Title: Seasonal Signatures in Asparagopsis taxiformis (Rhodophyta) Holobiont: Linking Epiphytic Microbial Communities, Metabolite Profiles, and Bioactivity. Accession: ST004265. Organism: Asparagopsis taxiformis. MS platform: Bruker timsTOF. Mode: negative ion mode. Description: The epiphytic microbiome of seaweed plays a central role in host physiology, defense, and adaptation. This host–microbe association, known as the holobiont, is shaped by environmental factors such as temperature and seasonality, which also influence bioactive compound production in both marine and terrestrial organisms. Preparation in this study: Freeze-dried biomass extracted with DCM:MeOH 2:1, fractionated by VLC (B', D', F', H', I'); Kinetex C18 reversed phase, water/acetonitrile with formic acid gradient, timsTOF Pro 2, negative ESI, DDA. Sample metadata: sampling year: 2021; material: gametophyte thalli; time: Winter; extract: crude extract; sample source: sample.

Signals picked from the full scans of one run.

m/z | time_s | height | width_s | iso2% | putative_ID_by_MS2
549.3827 | 542 | 1.9e4 | 7 | - |
330.2909 | 542 | 1.5e4 | 66 | - |
493.3352 | 544 | 3.6e4 | 7 | - |
761.4508 | 544 | 2.0e4 | 7 | 15 |
811.4658 | 546 | 1.9e4 | 9 | - |
861.4820 | 546 | 5.6e3 | 7 | - |
947.3228 | 548 | 8.9e3 | 11 | 50 |
281.2486 | 550 | 1.1e6 | 9 | 2 |
126.9049 | 550 | 1.1e6 | 32 | - |
172.9104 | 550 | 3.9e4 | 13 | - |
456.9527 | 550 | 3.4e4 | 6 | - |
611.5435 | 550 | 2.3e4 | 7 | 14 |
655.4213 | 550 | 1.5e4 | 6 | - |
331.0566 | 550 | 1.1e4 | 7 | - |
656.9898 | 550 | 1.0e4 | 9 | - |
621.0136 | 550 | 6.3e3 | 9 | - |
658.9871 | 550 | 5.7e3 | 15 | - |
186.9263 | 550 | 5.3e3 | 15 | - |
563.3982 | 551 | 3.5e4 | 9 | 10 |
443.2418 | 551 | 3.4e4 | 60 | 45 |
295.2641 | 551 | 1.1e4 | 15 | - |
837.4821 | 551 | 4.8e3 | 6 | - |
787.4662 | 553 | 3.1e4 | 9 | 15 |
604.4617 | 553 | 9.6e3 | 6 | - |
983.4036 | 553 | 5.5e3 | 19 | - |
737.4512 | 555 | 2.6e5 | 8 | 13 |
695.3112 | 555 | 2.2e4 | 6 | - |
681.2958 | 555 | 9.6e3 | 8 | - |
869.5100 | 555 | 5.6e3 | 9 | - |
604.4254 | 555 | 4.7e3 | 6 | - |
269.2487 | 557 | 1.9e5 | 17 | 2 |
575.3988 | 557 | 1.1e4 | 8 | - |
763.4666 | 559 | 2.2e5 | 8 | 14 | SQDG 30:1, C39H72O12S [M-H]-
288.7787 | 559 | 6.7e4 | 11 | - |
290.7757 | 559 | 2.0e4 | 13 | - |
782.8863 | 559 | 1.8e4 | 9 | 67 |
750.8604 | 559 | 1.3e4 | 8 | - |
878.7722 | 559 | 1.2e4 | 8 | - |
752.8572 | 559 | 9.2e3 | 8 | - |
910.7977 | 559 | 9.1e3 | 8 | - |
818.8628 | 559 | 8.9e3 | 9 | 106 |
880.7694 | 559 | 7.8e3 | 8 | - |
912.7964 | 559 | 5.9e3 | 8 | - |
599.5441 | 559 | 5.6e3 | 19 | - |
786.8364 | 559 | 5.4e3 | 9 | - |
788.8339 | 559 | 5.2e3 | 9 | - |
307.2645 | 561 | 5.8e4 | 9 | - |
813.4822 | 561 | 2.9e4 | 9 | - |
467.2865 | 563 | 3.7e4 | 59 | - |
654.4769 | 563 | 1.2e4 | 8 | - |
574.4509 | 563 | 7.6e3 | 8 | - |
407.2652 | 565 | 1.1e5 | 61 | 10 |
789.4821 | 565 | 5.4e4 | 8 | 14 |
589.4142 | 565 | 3.5e4 | 9 | - |
577.4140 | 565 | 1.6e4 | 11 | - |
453.2707 | 566 | 2.5e4 | 39 | - |
596.4355 | 566 | 1.4e4 | 11 | - |
839.4975 | 568 | 5.9e5 | 8 | 17 |
658.2770 | 568 | 1.7e4 | 13 | - |
751.4660 | 568 | 1.7e4 | 8 | - |
672.2927 | 568 | 1.1e4 | 13 | - |
815.4987 | 572 | 1.2e4 | 9 | 19 |
598.4500 | 572 | 1.1e4 | 9 | - |
591.4299 | 574 | 4.5e4 | 9 | 11 |
242.1764 | 574 | 2.4e4 | 13 | - |
1001.3701 | 574 | 2.2e4 | 9 | 50 |
157.1234 | 574 | 1.3e4 | 13 | - |
691.4553 | 574 | 9.1e3 | 8 | - |
765.4820 | 578 | 1.8e6 | 6 | 14 |
603.4302 | 578 | 1.9e4 | 7 | - |
717.4708 | 578 | 6.9e3 | 7 | - |
612.4664 | 580 | 1.0e4 | 7 | - |
791.4979 | 581 | 2.4e5 | 7 | 15 |
295.2645 | 581 | 8.7e4 | 15 | - |
841.5114 | 581 | 4.8e4 | 7 | 15 |
575.4348 | 581 | 1.6e4 | 7 | - |
927.3432 | 581 | 6.4e3 | 11 | - |
686.3083 | 583 | 1.4e5 | 17 | 6 |
700.3239 | 583 | 7.2e4 | 17 | 6 |
624.4668 | 583 | 3.0e4 | 8 | 11 |
516.2883 | 583 | 1.1e4 | 17 | - |
640.3032 | 583 | 9.9e3 | 17 | - |
601.4148 | 583 | 9.5e3 | 6 | - |
573.4195 | 583 | 9.4e3 | 8 | - |
600.4666 | 583 | 8.5e3 | 9 | - |
509.2613 | 583 | 5.9e3 | 121 | - |
476.2755 | 583 | 4.8e3 | 17 | - |
561.4197 | 585 | 1.2e4 | 8 | - |
817.5134 | 585 | 7.8e3 | 6 | - |
658.2772 | 589 | 3.0e4 | 11 | - |
779.4979 | 589 | 2.9e4 | 7 | - |
672.2924 | 589 | 1.8e4 | 11 | - |
867.5291 | 589 | 1.0e4 | 7 | - |
605.4452 | 589 | 6.5e3 | 9 | - |
638.4822 | 591 | 2.1e4 | 7 | 19 |
616.4615 | 591 | 8.6e3 | 7 | - |
283.2644 | 595 | 1.0e6 | 7 | 2 |
575.4347 | 595 | 2.9e4 | 7 | - |
613.5594 | 595 | 2.9e4 | 7 | - |
587.4352 | 595 | 6.2e3 | 7 | - |
757.6559 | 595 | 5.6e3 | 6 | - |
793.5134 | 600 | 3.4e5 | 8 | 17 |
480.9530 | 600 | 9.7e3 | 11 | - |
309.2802 | 602 | 5.0e4 | 8 | - |
827.4945 | 604 | 5.5e4 | 6 | 13 |
813.4789 | 604 | 2.7e4 | 8 | - |
819.5289 | 604 | 2.2e4 | 8 | - |
741.5154 | 604 | 1.8e4 | 13 | 13 |
803.4495 | 604 | 1.2e4 | 8 | 38 |
777.4791 | 604 | 1.2e4 | 8 | - |
763.4636 | 604 | 6.0e3 | 8 | - |
719.4863 | 606 | 8.0e4 | 8 | - | PG 32:1, C38H73O10P [M-H]-
626.2710 | 606 | 1.3e4 | 15 | - |
682.5080 | 606 | 1.1e4 | 6 | - |
162.9825 | 606 | 5.5e3 | 8 | - |
367.3580 | 606 | 5.0e3 | 21 | - |
745.5019 | 608 | 1.3e4 | 11 | - |
313.0790 | 608 | 5.4e3 | 9 | - |
589.4506 | 608 | 5.1e3 | 13 | - |
831.5026 | 608 | 4.9e3 | 8 | - |
405.2862 | 610 | 1.1e4 | 68 | - |
839.5875 | 610 | 5.3e3 | 19 | - |
720.2939 | 610 | 5.3e3 | 11 | - |
767.5301 | 611 | 7.5e3 | 13 | - |
341.0043 | 611 | 7.0e3 | 9 | - |
441.2626 | 613 | 6.6e3 | 43 | - |
351.2030 | 613 | 5.2e3 | 141 | - |
375.2935 | 615 | 1.1e5 | 77 | 7 |
451.2928 | 615 | 1.6e4 | 118 | - |
989.3664 | 615 | 9.5e3 | 9 | 39 |
965.3222 | 615 | 6.0e3 | 9 | 62 |
975.3512 | 615 | 5.8e3 | 9 | - |
521.3915 | 617 | 4.9e4 | 120 | 5 |
663.4875 | 617 | 6.7e3 | 120 | - |
700.3237 | 619 | 4.1e4 | 15 | - |
655.4210 | 621 | 2.5e4 | 9 | - |
670.5073 | 621 | 5.2e3 | 8 | - |
182.9888 | 621 | 4.7e3 | 145 | - |
389.3091 | 623 | 2.5e5 | 75 | 6 |
323.2955 | 625 | 7.6e3 | 11 | - |
519.3905 | 627 | 3.8e5 | 119 | - |
579.3573 | 627 | 2.8e4 | 119 | - |
821.5432 | 627 | 1.8e4 | 8 | 20 |
297.2799 | 627 | 8.6e3 | 9 | - |
829.5092 | 628 | 3.8e4 | 8 | 15 |
815.4937 | 628 | 2.0e4 | 8 | - |
805.4645 | 628 | 1.5e4 | 8 | 44 |
831.6744 | 628 | 8.0e3 | 99 | - |
449.2943 | 630 | 6.4e4 | 124 | - |
339.3022 | 630 | 8.2e3 | 8 | - |
668.3175 | 630 | 7.6e3 | 13 | - |
682.3327 | 630 | 5.6e3 | 17 | - |
329.2882 | 632 | 1.1e5 | 40 | - |
564.4631 | 634 | 1.2e4 | 11 | - |
779.4951 | 634 | 1.1e4 | 15 | 19 |
736.2879 | 634 | 8.4e3 | 13 | - |
344.2805 | 634 | 6.5e3 | 13 | - |
755.4479 | 634 | 5.6e3 | 9 | 45 |
750.3045 | 634 | 5.5e3 | 9 | - |
645.4774 | 634 | 5.2e3 | 9 | - |
365.2851 | 638 | 2.2e4 | 13 | - |
734.3094 | 638 | 1.2e4 | 9 | - |
328.2858 | 638 | 9.9e3 | 11 | - |
855.5263 | 638 | 8.1e3 | 8 | - |
710.2643 | 638 | 5.5e3 | 19 | - |
326.2704 | 640 | 2.0e4 | 11 | - |
841.5088 | 640 | 5.0e3 | 8 | - |
112.9856 | 642 | 5.3e4 | 9 | - |
695.4279 | 642 | 1.5e4 | 9 | - |
831.5023 | 642 | 8.5e3 | 8 | - |
867.4767 | 642 | 6.3e3 | 8 | - |
701.5937 | 644 | 6.1e5 | 49 | 19 |
769.5466 | 644 | 1.5e5 | 13 | 13 |
593.3737 | 644 | 3.0e4 | 64 | 23 |
587.3393 | 644 | 2.8e4 | 61 | 56 |
732.2939 | 644 | 1.2e4 | 8 | - |
787.6715 | 644 | 9.1e3 | 70 | - |
729.6252 | 644 | 9.0e3 | 46 | - |
690.2816 | 644 | 8.6e3 | 46 | - |
869.4768 | 644 | 5.1e3 | 8 | - |
533.4062 | 645 | 2.7e5 | 61 | 13 |
654.3025 | 645 | 1.7e5 | 9 | 6 |
474.3875 | 645 | 1.3e5 | 70 | - |
162.9826 | 645 | 5.0e4 | 8 | - |
534.3028 | 645 | 1.7e4 | 8 | - |
721.5007 | 645 | 1.1e4 | 13 | 54 |
409.0118 | 645 | 1.0e4 | 19 | - |
547.4218 | 645 | 9.7e3 | 113 | 19 |
552.3646 | 645 | 9.4e3 | 64 | - |
417.3405 | 645 | 9.0e3 | 72 | - |
172.9105 | 645 | 5.7e3 | 9 | - |
718.3146 | 647 | 1.0e6 | 15 | 5 | C37H42F2N7O6-
704.2991 | 647 | 4.8e5 | 15 | 5 |
312.2911 | 647 | 2.3e5 | 15 | 3 |
509.3617 | 647 | 1.6e5 | 70 | 44 |
694.2704 | 647 | 1.5e5 | 13 | 35 |
305.1975 | 647 | 7.0e4 | 90 | 9 |
533.3520 | 647 | 5.8e4 | 62 | 18 |
747.5178 | 647 | 5.3e4 | 8 | 11 |
423.0274 | 647 | 4.5e4 | 17 | - |
